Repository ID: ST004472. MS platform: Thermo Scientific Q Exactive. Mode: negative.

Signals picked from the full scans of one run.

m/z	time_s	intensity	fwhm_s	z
298.943	118	2.4e6	13	1
465.304	120	1.3e6	11	1
265.148	122	1.7e6	11	1
339.200	123	1.0e6	9	1
325.184	123	2.3e6	9	-
311.169	124	2.4e6	9	1
473.282	126	5.3e6	6	1
485.282	126	1.1e6	7	1
865.502	126	8.7e6	7	1
841.501	126	1.4e6	7	1
839.486	126	1.1e6	7	-
292.622	128	2.2e6	6	2
293.630	128	1.3e6	5	2
286.622	128	1.4e6	6	2
279.614	130	6.3e6	7	2
278.606	130	9.5e5	7	2
239.013	130	1.2e6	10	1
280.622	131	1.5e6	5	2
295.609	138	7.0e6	10	2
769.502	139	7.3e6	6	1
396.348	139	1.2e6	5	1
119.017	139	1.0e6	39	-
327.233	140	1.1e8	5	1
365.342	140	7.0e6	5	1
655.472	140	1.7e6	3	1
771.512	140	1.3e6	7	-
363.327	140	1.3e6	4	1
248.023	140	1.1e7	8	1
339.326	140	1.1e6	5	1
355.264	141	1.1e6	5	1
337.311	141	1.4e6	5	-
294.601	141	1.1e6	9	-
592.225	141	1.0e6	10	-
331.264	142	1.0e7	5	1
631.473	142	2.3e6	3	1
309.279	142	6.2e6	5	1
311.295	142	3.2e6	5	1
286.603	142	1.4e6	6	2
633.488	142	9.3e5	3	1
303.233	143	1.5e8	5	1
